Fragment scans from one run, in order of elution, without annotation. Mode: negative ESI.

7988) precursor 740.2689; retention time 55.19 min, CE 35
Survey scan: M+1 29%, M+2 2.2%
254.0975 | 48
272.0513 | 98
273.1359 | 60
306.1958 | 72
307.2817 | 67
308.1722 | 80
545.2825 | 26
564.3848 | 226
565.3916 | 519
566.2721 | 999
624.3342 | 39
662.2642 | 38
678.6425 | 38
682.3660 | 42
693.4636 | 36
694.3959 | 203
698.2586 | 40
705.2441 | 51
706.3781 | 369
720.3348 | 38
723.1833 | 63
724.2357 | 368

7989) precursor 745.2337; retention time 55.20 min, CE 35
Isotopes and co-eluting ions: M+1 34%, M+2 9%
269.0563 | 555
270.0422 | 218
431.3297 | 23
475.2802 | 151
476.2582 | 56
545.2142 | 999
546.2415 | 859
563.3147 | 63
564.3156 | 63
626.0941 | 23
702.2949 | 33
728.1265 | 37

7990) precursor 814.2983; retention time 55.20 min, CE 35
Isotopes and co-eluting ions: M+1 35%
306.1592 | 22
375.1982 | 45
442.3680 | 32
486.2740 | 117
504.2176 | 305
505.2499 | 27
520.1522 | 115
538.2508 | 999
632.1757 | 27
651.4235 | 38
744.3176 | 21
778.5203 | 51
794.7651 | 29
795.5826 | 172
796.3291 | 279

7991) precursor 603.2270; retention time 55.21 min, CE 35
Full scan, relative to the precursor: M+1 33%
254.0889 | 48
259.3040 | 184
265.2216 | 58
293.1432 | 200
329.3329 | 50
389.2232 | 36
431.1708 | 46
441.3356 | 170
465.4493 | 49
475.4331 | 71
478.1104 | 62
517.5533 | 55
543.2466 | 227
543.8620 | 65
557.2129 | 999
558.7426 | 97
559.5078 | 85
560.8737 | 150
561.4911 | 446
567.1608 | 68
581.1244 | 110
585.3148 | 157

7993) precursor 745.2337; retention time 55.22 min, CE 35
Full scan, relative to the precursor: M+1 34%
269.0577 | 381
475.2327 | 92
545.3470 | 999
563.3560 | 69
625.3924 | 29

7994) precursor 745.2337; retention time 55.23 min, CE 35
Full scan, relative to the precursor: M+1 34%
269.0672 | 543
270.2049 | 251
475.2388 | 114
476.3480 | 78
545.2437 | 999
546.2285 | 920
563.2811 | 57
564.3344 | 56
625.3532 | 21
626.2634 | 21

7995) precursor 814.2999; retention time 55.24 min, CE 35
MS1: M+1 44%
306.0495 | 31
375.2639 | 48
408.8735 | 48
442.2013 | 21
452.1760 | 30
486.1507 | 142
487.2008 | 22
504.2344 | 352
505.2586 | 30
520.3204 | 111
538.2411 | 999
540.3248 | 26
632.2632 | 20
633.3039 | 20
651.4828 | 52
652.5419 | 29
762.3592 | 30
778.4437 | 29
780.3250 | 51
795.2985 | 199
796.3537 | 361

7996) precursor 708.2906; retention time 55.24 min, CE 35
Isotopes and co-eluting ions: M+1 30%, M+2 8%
213.0195 | 23
254.1275 | 150
272.1327 | 96
288.0652 | 143
306.1649 | 477
357.3647 | 50
401.2615 | 197
434.6650 | 28
435.2832 | 220
457.3045 | 25
579.3707 | 339
615.3755 | 45
619.2996 | 21
646.3666 | 57
662.0757 | 26
663.6183 | 22
664.3284 | 131
690.3167 | 999
691.2812 | 51

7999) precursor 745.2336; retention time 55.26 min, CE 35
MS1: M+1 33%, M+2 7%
269.0693 | 425
270.1487 | 227
475.2503 | 98
476.2570 | 69
545.2505 | 706
546.1882 | 999
563.3975 | 63
564.3354 | 76
626.3289 | 25
702.4149 | 24
728.2967 | 25

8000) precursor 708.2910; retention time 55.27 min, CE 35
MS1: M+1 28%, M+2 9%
254.1507 | 108
272.1811 | 99
288.1799 | 111
306.2064 | 468
401.2982 | 172
435.3122 | 205
579.3037 | 358
646.3746 | 64
664.4084 | 72
685.8614 | 20
690.3377 | 999
691.4789 | 23

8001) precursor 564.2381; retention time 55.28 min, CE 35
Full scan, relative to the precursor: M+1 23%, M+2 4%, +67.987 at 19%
254.0921 | 36
269.1263 | 793
270.0790 | 921
272.1935 | 163
291.2922 | 29
306.1277 | 65
311.9719 | 44
401.3392 | 29
402.2473 | 34
414.2364 | 46
431.1340 | 36
432.3193 | 307
444.3511 | 41
486.3425 | 54
501.2817 | 60
502.3823 | 42
520.3259 | 999
546.2228 | 83

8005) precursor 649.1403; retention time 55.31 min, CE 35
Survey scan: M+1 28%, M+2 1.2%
375.2975 | 30
417.3950 | 21
473.2589 | 22
485.3521 | 40
504.0904 | 25
534.4841 | 22
544.2682 | 23
569.6318 | 22
583.4988 | 38
603.0915 | 27
605.1768 | 999
612.5031 | 26
616.8930 | 46
630.4515 | 43
631.3405 | 23

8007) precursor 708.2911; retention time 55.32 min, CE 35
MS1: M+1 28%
254.1804 | 146
272.1587 | 78
288.1490 | 158
306.0907 | 519
307.0580 | 37
357.2993 | 42
401.3608 | 116
435.3329 | 288
579.2673 | 366
646.5152 | 60
663.3463 | 21
664.4936 | 55
690.2787 | 999

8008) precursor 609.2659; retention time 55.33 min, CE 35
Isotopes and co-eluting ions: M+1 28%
268.9577 | 31
303.2866 | 21
379.3150 | 25
417.4617 | 25
433.1438 | 47
447.4269 | 26
455.0848 | 28
529.3834 | 101
531.2057 | 999
537.4982 | 46
548.4686 | 42
561.3113 | 61
563.4816 | 25
564.5686 | 56
565.4479 | 58
567.2600 | 46
577.3065 | 34
589.4001 | 42
590.7913 | 110
591.4002 | 247

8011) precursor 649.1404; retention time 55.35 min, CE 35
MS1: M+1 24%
375.1342 | 43
417.3173 | 58
473.4492 | 37
517.1739 | 21
552.8129 | 21
588.4537 | 25
601.2896 | 21
603.1556 | 29
605.2466 | 999
613.0471 | 24
631.0294 | 41

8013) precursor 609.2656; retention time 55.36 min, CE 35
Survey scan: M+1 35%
253.0485 | 29
329.2697 | 28
347.2548 | 31
359.2763 | 47
419.2897 | 35
421.7100 | 33
480.2407 | 36
488.3384 | 29
489.2296 | 36
511.3257 | 44
515.5093 | 56
529.4164 | 53
531.1705 | 999
539.4189 | 35
547.3354 | 27
559.3525 | 56
565.3317 | 59
567.4437 | 46
576.4290 | 35
577.2996 | 49
591.2224 | 596
592.4100 | 83

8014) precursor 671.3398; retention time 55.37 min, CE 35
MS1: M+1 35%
481.3940 | 57
583.4474 | 566
627.3480 | 999
653.2189 | 40

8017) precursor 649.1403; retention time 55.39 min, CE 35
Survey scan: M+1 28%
254.1750 | 24
272.2159 | 124
306.0532 | 45
354.8284 | 31
375.2817 | 69
376.2621 | 24
437.7505 | 24
457.3097 | 20
505.8068 | 24
520.0175 | 21
563.2622 | 31
564.7007 | 44
604.0775 | 46
605.2978 | 999
627.0093 | 27
631.2510 | 134

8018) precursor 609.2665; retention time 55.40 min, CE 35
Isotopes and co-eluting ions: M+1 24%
253.9484 | 20
269.0266 | 23
272.0864 | 22
315.1779 | 23
392.7297 | 39
414.3060 | 29
425.0773 | 48
435.4314 | 34
454.2922 | 24
455.1346 | 25
457.0295 | 43
487.3649 | 79
529.3972 | 105
531.1279 | 999
537.9344 | 31
547.3290 | 31
560.4636 | 29
563.3167 | 77
565.5483 | 54
573.1035 | 103
591.0444 | 533
599.9203 | 29

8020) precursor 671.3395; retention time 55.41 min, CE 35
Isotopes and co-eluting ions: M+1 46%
398.4522 | 25
481.3856 | 26
583.4741 | 656
627.2896 | 999

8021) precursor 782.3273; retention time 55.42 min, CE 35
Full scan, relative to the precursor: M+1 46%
245.2119 | 65
254.1514 | 38
272.2769 | 78
276.9927 | 97
305.9397 | 33
311.2966 | 40
354.9725 | 59
383.1801 | 37
491.1981 | 34
509.2657 | 426
538.6353 | 36
591.5972 | 31
610.1953 | 31
628.2594 | 139
653.2908 | 388
720.3235 | 65
738.4760 | 116
746.2370 | 66
752.8238 | 28
760.6882 | 32
764.4279 | 999
765.5654 | 36

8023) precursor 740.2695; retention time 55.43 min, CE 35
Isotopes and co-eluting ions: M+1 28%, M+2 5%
254.1480 | 73
272.1821 | 133
306.1299 | 257
546.1214 | 23
564.2089 | 999
622.3454 | 35
640.3996 | 52
642.4639 | 26
660.3240 | 52
692.4194 | 75
696.3096 | 96
704.3408 | 231
708.3798 | 27
721.2347 | 54
722.3915 | 475

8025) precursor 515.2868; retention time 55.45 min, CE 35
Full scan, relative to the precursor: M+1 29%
177.0778 | 67
178.0172 | 122
196.1222 | 50
218.2161 | 92
219.1223 | 41
250.2222 | 65
295.2317 | 59
311.3071 | 93
327.3547 | 266
343.3770 | 160
344.3526 | 50
354.2837 | 358
356.2774 | 55
386.1978 | 283
396.3807 | 269
414.2182 | 413
429.4341 | 92
439.3730 | 999
456.3801 | 189
469.2828 | 70
471.3074 | 471
497.4200 | 511

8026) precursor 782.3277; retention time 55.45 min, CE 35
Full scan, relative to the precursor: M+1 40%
245.1474 | 45
254.2160 | 126
272.1656 | 73
276.9037 | 74
455.2650 | 28
499.4274 | 38
509.3121 | 447
570.0989 | 31
606.3081 | 59
609.4818 | 61
628.3203 | 31
653.3979 | 370
720.4689 | 31
722.3493 | 39
723.3271 | 52
728.5571 | 34
736.3298 | 40
738.3817 | 187
740.4941 | 28
746.5027 | 29
760.0342 | 29
764.3406 | 999

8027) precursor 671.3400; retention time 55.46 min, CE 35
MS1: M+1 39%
311.3340 | 29
445.3016 | 22
471.3776 | 24
583.4180 | 879
625.3894 | 39
627.2521 | 999
649.4664 | 23
653.1899 | 92

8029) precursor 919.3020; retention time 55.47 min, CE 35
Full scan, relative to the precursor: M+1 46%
363.1000 | 382
454.5186 | 212
501.3304 | 188
545.5725 | 557
610.5576 | 306
722.2801 | 576
776.7480 | 319
797.5478 | 438
808.7531 | 507
837.8903 | 291
839.5799 | 227
843.3172 | 381
850.4488 | 458
861.2464 | 518
874.4966 | 513
875.5706 | 708
887.3265 | 277
888.5333 | 434
889.3166 | 533
889.9207 | 519
900.3630 | 723
901.4328 | 999

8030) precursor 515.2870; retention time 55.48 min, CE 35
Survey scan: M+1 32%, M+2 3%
176.9830 | 69
178.0849 | 175
218.2005 | 98
219.2130 | 60
250.2771 | 88
295.1984 | 56
311.2177 | 121
327.2625 | 294
343.3329 | 120
354.3693 | 313
370.3661 | 105
380.2311 | 96
386.2289 | 277
396.4077 | 255
397.3962 | 54
398.4882 | 69
414.3568 | 383
429.4171 | 102
439.4601 | 999
456.3486 | 152
471.3727 | 513
497.4126 | 483

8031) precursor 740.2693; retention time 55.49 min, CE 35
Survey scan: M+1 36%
254.2367 | 52
272.2142 | 149
291.2587 | 37
306.2027 | 209
329.3242 | 21
433.5288 | 25
449.2910 | 24
564.3108 | 999
603.9737 | 22
617.6741 | 27
640.4051 | 90
652.3809 | 30
660.4711 | 41
678.3983 | 23
690.4379 | 61
692.4185 | 146
695.5159 | 31
696.3810 | 101
703.8297 | 24
704.4674 | 273
721.5018 | 114
722.3476 | 618

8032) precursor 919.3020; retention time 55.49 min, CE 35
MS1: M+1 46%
458.2936 | 127
475.2772 | 164
482.0283 | 138
544.2452 | 368
547.3583 | 160
556.3254 | 195
636.6522 | 167
695.8889 | 159
708.3840 | 119
723.5345 | 118
740.1686 | 156
757.4951 | 215
800.2126 | 414
820.1230 | 202
845.4564 | 129
848.1837 | 211
849.8109 | 281
858.7322 | 190
876.0596 | 517
884.4420 | 249
888.3085 | 177
902.3045 | 999

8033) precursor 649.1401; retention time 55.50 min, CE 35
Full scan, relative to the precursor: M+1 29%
254.0060 | 119
272.1090 | 426
273.1237 | 230
305.9998 | 82
313.0276 | 181
329.3485 | 83
375.7427 | 100
376.3718 | 237
473.3625 | 95
474.3013 | 74
481.1083 | 106
488.4918 | 164
530.4840 | 68
569.2880 | 90
603.7470 | 143
605.5193 | 237
606.3465 | 999
617.7859 | 70
629.6191 | 64
631.4094 | 124
632.4586 | 165
641.2869 | 171

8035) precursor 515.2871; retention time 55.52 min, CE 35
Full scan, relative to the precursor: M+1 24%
178.0592 | 110
218.1476 | 91
219.2393 | 52
250.1869 | 100
260.2928 | 52
311.1976 | 126
327.3326 | 327
343.3443 | 166
348.1994 | 52
354.3923 | 227
368.2996 | 46
386.2890 | 342
396.3152 | 291
398.3308 | 48
412.4326 | 48
414.3701 | 398
422.4031 | 97
429.3210 | 68
439.3820 | 999
456.3247 | 187
471.4064 | 548
497.3439 | 549

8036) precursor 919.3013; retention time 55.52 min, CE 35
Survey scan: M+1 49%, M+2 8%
363.3938 | 209
503.3366 | 284
523.4501 | 219
541.1272 | 286
565.5059 | 351
595.6021 | 337
722.5304 | 243
740.3427 | 212
758.7228 | 563
829.9028 | 346
840.4028 | 483
844.3797 | 450
854.7206 | 233
859.9375 | 365
862.3559 | 248
875.6542 | 826
876.4871 | 425
877.4245 | 320
888.3566 | 316
901.2949 | 552
902.3515 | 999
903.0717 | 419

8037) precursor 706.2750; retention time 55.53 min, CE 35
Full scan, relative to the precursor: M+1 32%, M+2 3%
254.1634 | 84
272.2299 | 85
288.1489 | 63
306.1895 | 999
389.3461 | 56
433.2343 | 46
661.4531 | 74
662.5383 | 62
687.1026 | 24
688.2452 | 87

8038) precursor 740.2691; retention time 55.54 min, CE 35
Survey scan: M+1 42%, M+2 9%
254.0823 | 75
272.0652 | 141
291.1986 | 41
306.1025 | 190
433.3900 | 43
467.0673 | 26
546.4113 | 58
558.4537 | 49
564.2266 | 999
564.9936 | 33
595.8184 | 29
642.3051 | 26
678.3563 | 29
680.4864 | 36
690.2780 | 23
692.3211 | 102
695.3316 | 46
696.4322 | 102
704.4125 | 173
708.2307 | 52
721.5767 | 183
722.4111 | 648

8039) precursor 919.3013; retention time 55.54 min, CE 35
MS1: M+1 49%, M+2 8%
326.3975 | 113
414.9277 | 73
459.1907 | 173
472.4035 | 67
562.7404 | 189
563.6699 | 67
566.9801 | 85
608.6826 | 70
614.2920 | 122
694.9405 | 160
705.6190 | 109
729.2686 | 76
838.3922 | 80
839.1890 | 98
862.5524 | 211
877.2197 | 270
885.2205 | 87
891.6064 | 96
897.5592 | 252
899.2341 | 164
901.3354 | 154
903.3170 | 999

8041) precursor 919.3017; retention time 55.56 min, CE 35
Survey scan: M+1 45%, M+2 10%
281.7318 | 206
312.1140 | 273
382.2120 | 376
417.2252 | 372
474.9515 | 239
646.3005 | 447
674.3450 | 474
723.6899 | 309
783.4190 | 270
789.7585 | 400
791.2198 | 286
796.1128 | 239
832.4628 | 284
843.3392 | 439
844.3271 | 375
862.6126 | 222
874.1273 | 349
875.4487 | 999
876.3016 | 340
890.3893 | 754
901.2435 | 448
902.3638 | 645

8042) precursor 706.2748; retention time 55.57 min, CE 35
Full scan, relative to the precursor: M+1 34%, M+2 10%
254.1647 | 71
272.1559 | 75
288.1064 | 45
306.1127 | 999
389.3202 | 21
433.1671 | 42
661.5225 | 88
662.4788 | 52
687.5737 | 28
688.4423 | 92

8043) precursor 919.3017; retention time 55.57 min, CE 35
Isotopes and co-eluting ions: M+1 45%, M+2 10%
272.2864 | 58
285.2058 | 98
342.3483 | 66
372.0002 | 79
472.3648 | 192
473.5015 | 77
505.3866 | 53
523.4418 | 95
537.3497 | 73
563.0865 | 64
646.1909 | 99
663.6642 | 75
697.0672 | 70
791.2155 | 162
823.6314 | 115
843.3301 | 104
872.4398 | 135
875.0992 | 105
876.4509 | 66
877.5683 | 263
885.0539 | 150
903.1688 | 999

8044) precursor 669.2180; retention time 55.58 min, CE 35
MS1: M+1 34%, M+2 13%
296.2039 | 20
311.1998 | 999
343.2356 | 60
357.2438 | 114
501.1614 | 28
507.1649 | 44
625.4589 | 22
651.1164 | 30

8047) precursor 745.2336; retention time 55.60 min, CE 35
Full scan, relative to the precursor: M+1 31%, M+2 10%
269.0774 | 365
475.2575 | 74
545.2642 | 999
563.2985 | 190
625.3232 | 25
701.4339 | 27
727.3058 | 26

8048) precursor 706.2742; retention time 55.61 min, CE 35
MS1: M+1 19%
254.0627 | 97
272.1608 | 104
288.1046 | 66
306.1062 | 999
399.1343 | 26
433.1158 | 50
529.3480 | 50
577.1812 | 21
661.5504 | 75
662.3166 | 39
688.4660 | 79

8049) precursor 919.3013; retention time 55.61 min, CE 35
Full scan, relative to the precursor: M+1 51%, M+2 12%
363.3664 | 300
367.2035 | 999
414.2211 | 170
415.2520 | 518
419.3345 | 320
486.5381 | 315
505.4716 | 474
533.5325 | 384
549.4554 | 578
577.3491 | 153
681.3909 | 331
727.4756 | 362
740.8919 | 215
773.9695 | 231
853.0403 | 236
861.5695 | 291
875.6639 | 358
876.5300 | 237
877.5289 | 933
889.2209 | 265
890.3342 | 559
903.5656 | 668

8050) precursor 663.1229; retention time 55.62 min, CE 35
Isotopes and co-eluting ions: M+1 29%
389.3434 | 63
415.1769 | 23
577.1749 | 363
619.1707 | 999
645.2630 | 22

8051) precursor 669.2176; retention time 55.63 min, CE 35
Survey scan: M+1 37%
296.0424 | 22
311.1175 | 999
343.1148 | 52
357.2809 | 142
475.0958 | 26
487.4824 | 24
625.1496 | 30

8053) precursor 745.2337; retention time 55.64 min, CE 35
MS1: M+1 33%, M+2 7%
269.0786 | 446
475.2865 | 100
545.2241 | 999
563.2209 | 190
625.2686 | 28
701.3732 | 28
727.4001 | 24

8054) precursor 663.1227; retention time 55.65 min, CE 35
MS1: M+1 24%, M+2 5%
389.3288 | 89
415.2036 | 22
577.2619 | 334
619.1827 | 999

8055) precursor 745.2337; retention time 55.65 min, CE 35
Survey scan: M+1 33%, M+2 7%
269.1384 | 452
270.1198 | 201
475.3020 | 68
476.2571 | 93
545.2969 | 662
546.2261 | 999
563.2907 | 113
564.2783 | 161
626.4012 | 23
700.9427 | 25
702.3408 | 55

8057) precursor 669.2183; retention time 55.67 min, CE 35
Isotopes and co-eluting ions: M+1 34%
311.1793 | 999
339.1859 | 29
343.3024 | 42
357.2866 | 95
625.4598 | 22
651.2843 | 21

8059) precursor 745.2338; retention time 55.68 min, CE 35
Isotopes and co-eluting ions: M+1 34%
269.0932 | 373
431.3466 | 22
475.3516 | 71
545.2280 | 999
563.2599 | 204
625.3760 | 20
701.4727 | 30
727.2931 | 31

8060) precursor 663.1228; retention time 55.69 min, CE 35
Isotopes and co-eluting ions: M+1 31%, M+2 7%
389.2774 | 204
390.3878 | 34
415.2294 | 28
577.2010 | 386
618.6282 | 92
619.2325 | 999
645.2794 | 29

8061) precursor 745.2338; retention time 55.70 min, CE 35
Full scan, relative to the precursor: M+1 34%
269.0718 | 475
270.1655 | 277
431.3538 | 25
475.4708 | 89
476.3599 | 81
545.2704 | 682
546.2778 | 999
563.2564 | 108
564.3440 | 246
701.2956 | 23
702.4031 | 75
718.9498 | 27
728.4557 | 63

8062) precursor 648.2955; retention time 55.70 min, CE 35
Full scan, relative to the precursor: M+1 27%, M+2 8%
203.1940 | 34
210.1419 | 50
254.2198 | 158
272.1752 | 999
305.9186 | 24
375.4060 | 394
479.4485 | 46
480.2098 | 150
604.2982 | 51
629.7751 | 36
630.6752 | 34
638.7748 | 33

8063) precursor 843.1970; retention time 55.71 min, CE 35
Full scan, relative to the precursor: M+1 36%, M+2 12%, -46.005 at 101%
323.2103 | 127
323.9975 | 140
339.2488 | 100
341.2607 | 68
365.3974 | 117
375.1383 | 148
383.0259 | 104
485.2112 | 999
580.4182 | 72
614.6208 | 64
624.5878 | 77
667.8598 | 59
694.2592 | 90
703.3388 | 79
713.4578 | 92
728.3795 | 102
757.5172 | 59
766.4443 | 125
798.5368 | 141
799.3022 | 253
824.2958 | 127
825.3797 | 113

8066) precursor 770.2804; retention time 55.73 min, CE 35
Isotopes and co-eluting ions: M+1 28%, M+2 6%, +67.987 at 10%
304.3446 | 29
306.1867 | 351
413.2231 | 24
431.1317 | 76
497.3953 | 29
545.4568 | 44
546.3582 | 31
594.3951 | 78
652.3877 | 28
676.4720 | 27
678.1971 | 183
684.2529 | 28
690.2967 | 33
694.2419 | 67
702.3446 | 96
708.4805 | 60
720.4103 | 297
724.2333 | 37
725.0651 | 24
726.2846 | 243
738.3010 | 999
752.1253 | 76

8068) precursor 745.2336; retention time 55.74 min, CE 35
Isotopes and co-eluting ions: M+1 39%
269.0769 | 399
270.1491 | 239
475.2402 | 48
476.3734 | 56
545.2137 | 817
546.2099 | 999
547.0051 | 23
549.7480 | 30
563.2961 | 113
564.3289 | 199
626.3181 | 40
700.1132 | 21
702.3353 | 89
728.1680 | 51

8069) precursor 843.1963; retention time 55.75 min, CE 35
297.1072 | 109
308.0634 | 195
323.1409 | 474
324.0493 | 115
339.2323 | 108
341.0756 | 121
407.2922 | 194
425.2117 | 196
470.3010 | 152
485.3023 | 999
573.3589 | 127
624.1306 | 103
666.3946 | 126
673.5112 | 115
693.6392 | 99
723.5541 | 91
757.5352 | 111
759.1188 | 99
780.0944 | 170
798.4536 | 93
799.4178 | 320
825.3704 | 205

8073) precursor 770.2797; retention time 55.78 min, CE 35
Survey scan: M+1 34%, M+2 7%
271.9709 | 24
306.1992 | 297
387.3260 | 25
431.2391 | 161
497.2162 | 62
545.6056 | 94
546.3405 | 139
564.3480 | 57
594.3909 | 43
652.4230 | 31
670.3648 | 22
676.3652 | 40
678.3538 | 136
690.3400 | 24
694.4084 | 67
702.1945 | 52
708.1894 | 91
720.3325 | 359
726.3851 | 345
738.1909 | 999
752.3473 | 36
753.4147 | 28

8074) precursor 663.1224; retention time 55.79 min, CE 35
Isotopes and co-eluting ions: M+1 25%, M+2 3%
389.3328 | 245
390.3358 | 439
391.3464 | 134
415.0689 | 35
577.2134 | 295
578.3224 | 376
619.2552 | 869
620.2052 | 999
645.1960 | 45
646.2473 | 38

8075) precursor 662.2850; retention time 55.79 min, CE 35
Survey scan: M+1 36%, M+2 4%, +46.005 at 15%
389.2744 | 999
617.3533 | 26
618.5015 | 30
619.3597 | 24
644.1212 | 36

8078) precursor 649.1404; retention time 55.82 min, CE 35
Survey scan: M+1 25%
254.0952 | 232
255.0499 | 28
272.1237 | 745
273.1593 | 136
306.2216 | 35
307.1956 | 33
343.9114 | 26
370.2925 | 32
371.3376 | 26
375.4136 | 344
376.3138 | 83
480.3282 | 48
481.5081 | 34
487.0444 | 39
520.4747 | 26
603.3148 | 32
605.2497 | 999
613.3796 | 42
630.4291 | 44
631.4678 | 46
635.9427 | 29
640.1970 | 45

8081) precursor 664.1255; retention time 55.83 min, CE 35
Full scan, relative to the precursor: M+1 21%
389.3166 | 170
390.3626 | 272
391.4506 | 85
415.1758 | 24
577.2101 | 359
578.2274 | 230
619.2387 | 999
620.2270 | 748
645.2456 | 36
646.3069 | 25

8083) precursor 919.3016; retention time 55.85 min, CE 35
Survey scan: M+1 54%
499.0204 | 58
545.3436 | 88
547.0002 | 65
563.3017 | 120
565.3647 | 64
580.3261 | 115
653.5624 | 126
723.4561 | 67
741.4300 | 126
753.4551 | 164
771.2970 | 150
797.7521 | 92
818.4776 | 52
860.3488 | 67
861.3170 | 75
871.2032 | 82
875.0092 | 103
875.6863 | 143
882.5844 | 63
883.3483 | 52
889.3834 | 310
901.2421 | 999

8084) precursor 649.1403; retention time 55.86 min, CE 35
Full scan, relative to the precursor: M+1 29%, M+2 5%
209.9875 | 45
254.3157 | 163
272.1972 | 539
283.1962 | 22
351.2931 | 21
353.4370 | 24
375.2145 | 93
376.3080 | 45
480.5532 | 35
520.0314 | 22
545.4473 | 22
569.3755 | 64
589.1390 | 21
591.0248 | 21
604.8011 | 428
605.4294 | 999
612.9464 | 28
630.3121 | 23
631.2959 | 31

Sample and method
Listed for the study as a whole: Petroselinum crispum, blank sample
Mass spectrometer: LTQ-FT (Thermo Fisher Scientific)
Run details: tissue: root; cultivar: Paramount; organism: Petroselinum crispum; treatment: cultivation shelf grown
Data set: LC-MS analysis of parsley
